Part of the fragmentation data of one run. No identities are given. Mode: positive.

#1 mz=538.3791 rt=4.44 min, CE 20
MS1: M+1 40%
1. peak 104.1074 75
2. peak 184.0719 78
3. peak 536.3719 58
4. peak 536.4103 35
5. peak 538.3870 100

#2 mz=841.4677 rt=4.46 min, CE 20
1. peak 89.0603 3
2. peak 103.0751 3
3. peak 133.0849 4
4. peak 191.1257 3
5. peak 496.3404 100
6. peak 497.3448 31
7. peak 498.3478 6

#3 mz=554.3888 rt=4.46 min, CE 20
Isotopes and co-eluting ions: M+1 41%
1. peak 104.1073 17
2. peak 184.0718 19
3. peak 496.3401 100
4. peak 497.3456 39
5. peak 498.3455 8
6. peak 552.4009 17

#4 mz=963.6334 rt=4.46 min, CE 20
1. peak 496.3390 44
2. peak 497.3469 17
3. peak 524.3736 45
4. peak 525.3766 26
5. peak 961.6615 14
6. peak 963.6457 100

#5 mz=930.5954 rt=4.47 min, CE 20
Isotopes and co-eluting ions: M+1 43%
1. peak 496.3413 100
2. peak 497.3447 25
3. peak 498.3449 6
4. peak 520.3401 2
5. peak 522.3544 7
6. peak 523.3601 3
7. peak 524.3713 13
8. peak 525.3745 3

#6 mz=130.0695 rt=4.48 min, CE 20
1. peak 103.0553 100

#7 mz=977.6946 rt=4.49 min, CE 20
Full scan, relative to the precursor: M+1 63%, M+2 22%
1. peak 480.3477 9
2. peak 482.3265 7
3. peak 482.3616 9
4. peak 496.3411 45
5. peak 497.3436 11
6. peak 524.3660 7
7. peak 975.6820 100

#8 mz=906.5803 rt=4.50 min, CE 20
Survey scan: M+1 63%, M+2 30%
1. peak 89.0596 2
2. peak 133.0849 2
3. peak 496.3405 100
4. peak 497.3438 29
5. peak 498.3451 6

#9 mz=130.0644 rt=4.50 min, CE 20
1. peak 86.0957 22
2. peak 103.0548 29
3. peak 105.0445 16
4. peak 130.0641 100

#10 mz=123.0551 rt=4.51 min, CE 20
1. peak 80.0501 100
2. peak 123.0556 75

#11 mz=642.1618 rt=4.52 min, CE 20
1. peak 642.1555 100

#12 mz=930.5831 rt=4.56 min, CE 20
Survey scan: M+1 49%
1. peak 496.3405 100
2. peak 497.3445 30
3. peak 498.3458 5
4. peak 520.3421 3
5. peak 522.3571 5
6. peak 524.3723 11
7. peak 525.3777 2

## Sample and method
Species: Homo sapiens
Acquired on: Bruker Impact II QqTOF
Preparation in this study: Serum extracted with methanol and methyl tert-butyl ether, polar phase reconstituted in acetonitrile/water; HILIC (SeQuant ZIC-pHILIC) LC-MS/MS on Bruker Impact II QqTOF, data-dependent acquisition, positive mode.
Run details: material: serum; clinical group: compensated NAFLD-related cirrhosis; method: HILIC; SeQuant ZIC-pHILIC Column; Bruker Impact II QqTOF; chromatography: HILIC; SeQuant ZIC-pHILIC Column
Data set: Cirrhosis-related metabolomics study
Accession: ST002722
